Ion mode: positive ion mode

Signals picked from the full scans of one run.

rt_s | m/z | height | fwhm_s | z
209 | 197.083 | 2.8e1 | 3 | -
209 | 727.208 | 2.8e1 | 4 | -
210 | 473.274 | 1.6e1 | 3 | -
210 | 583.158 | 3.0e1 | 4 | -
212 | 259.110 | 3.2e1 | 5 | -
212 | 433.227 | 5.0e1 | 2 | -
213 | 457.107 | 7.6e1 | 4 | -
213 | 530.258 | 2.6e1 | 3 | -
214 | 127.075 | 5.5e1 | 3 | -
214 | 743.201 | 5.3e1 | 3 | -
215 | 439.193 | 6.5e1 | 6 | -
215 | 245.186 | 4.2e1 | 3 | -
215 | 141.959 | 3.6e1 | 7 | -
216 | 436.174 | 7.6e1 | 5 | -
216 | 295.127 | 5.3e1 | 2 | -
217 | 607.599 | 7.1e1 | 3 | -
217 | 634.058 | 5.2e1 | 2 | -
217 | 693.082 | 4.6e1 | 6 | -
217 | 635.064 | 4.5e1 | 2 | -
217 | 1795.341 | 2.9e1 | 3 | -
217 | 292.129 | 2.1e1 | 3 | -
217 | 608.099 | 8.7e1 | 3 | -
217 | 1741.447 | 7.6e1 | 2 | -
217 | 680.060 | 4.2e1 | 3 | -
217 | 1217.212 | 3.1e1 | 3 | -
217 | 681.074 | 2.6e1 | 4 | -
217 | 457.119 | 2.5e1 | 6 | -
219 | 501.126 | 2.9e1 | 4 | -
220 | 727.196 | 5.9e1 | 3 | -
221 | 130.965 | 4.0e1 | 10 | -
221 | 347.075 | 1.5e1 | 3 | -
221 | 727.212 | 5.5e1 | 4 | -
221 | 128.955 | 3.4e1 | 5 | -
221 | 141.961 | 3.3e1 | 13 | -
222 | 487.893 | 2.1e1 | 3 | -
222 | 113.965 | 4.7e1 | 15 | -
222 | 147.045 | 4.1e1 | 2 | -
222 | 263.136 | 3.6e1 | 5 | -
222 | 280.080 | 2.3e1 | 4 | -
223 | 158.962 | 8.2e1 | 48 | -
223 | 773.208 | 6.4e1 | 3 | -
223 | 128.952 | 4.2e1 | 3 | 1
224 | 743.192 | 8.4e1 | 4 | -
224 | 744.206 | 3.1e1 | 3 | -
224 | 111.020 | 2.5e1 | 19 | -
224 | 158.003 | 3.0e1 | 16 | -
225 | 457.107 | 1.5e1 | 4 | -
226 | 130.968 | 3.5e1 | 6 | -
226 | 743.215 | 4.2e1 | 4 | -
227 | 744.185 | 1.6e1 | 4 | -
228 | 581.380 | 3.0e1 | 3 | -
228 | 924.630 | 1.5e1 | 5 | -
228 | 582.374 | 5.3e1 | 6 | -
229 | 597.149 | 8.5e1 | 7 | 1
229 | 614.139 | 6.5e1 | 7 | -
229 | 1794.325 | 4.5e1 | 4 | -
229 | 1217.201 | 4.3e1 | 5 | -
229 | 607.113 | 1.9e1 | 2 | -
229 | 582.680 | 6.7e1 | 3 | -
229 | 1212.200 | 2.4e1 | 6 | 1
229 | 318.201 | 2.0e1 | 5 | -
230 | 680.061 | 5.5e1 | 6 | -
230 | 683.086 | 2.4e1 | 3 | -
230 | 724.043 | 2.0e1 | 5 | -
230 | 157.999 | 1.5e1 | 4 | -
231 | 727.200 | 6.8e1 | 4 | -
231 | 634.064 | 5.7e1 | 6 | -
231 | 431.280 | 4.2e1 | 4 | -
231 | 619.103 | 3.4e1 | 4 | -
231 | 1796.323 | 3.3e1 | 3 | -
231 | 629.138 | 2.1e1 | 6 | -
231 | 1218.231 | 1.6e1 | 5 | -
231 | 607.602 | 6.8e1 | 7 | -
231 | 603.133 | 6.7e1 | 5 | -
231 | 605.080 | 1.5e1 | 5 | -
232 | 585.148 | 6.3e1 | 4 | -
232 | 1216.207 | 5.3e1 | 2 | -
232 | 338.544 | 3.0e1 | 3 | -
232 | 989.293 | 2.2e1 | 3 | -
232 | 1193.267 | 3.1e1 | 6 | -
233 | 341.133 | 4.1e1 | 3 | -
233 | 619.089 | 3.4e1 | 5 | -
234 | 158.003 | 2.3e1 | 5 | -
234 | 359.238 | 1.7e1 | 3 | -
234 | 486.262 | 1.6e1 | 3 | -
235 | 723.089 | 1.9e1 | 4 | -
236 | 633.143 | 6.7e1 | 4 | -
236 | 1885.377 | 3.4e1 | 3 | -
236 | 611.399 | 3.3e1 | 3 | -
236 | 627.148 | 7.1e1 | 5 | -
236 | 447.093 | 6.0e1 | 3 | -
236 | 515.141 | 6.0e1 | 4 | -
236 | 1243.278 | 3.2e1 | 3 | -
237 | 663.063 | 2.6e1 | 4 | -
237 | 628.160 | 2.0e1 | 3 | -
238 | 351.163 | 3.2e1 | 4 | -
238 | 1001.097 | 2.1e1 | 5 | -
239 | 158.962 | 6.5e1 | 14 | -
239 | 728.214 | 7.9e1 | 3 | -
239 | 580.143 | 2.2e1 | 5 | -
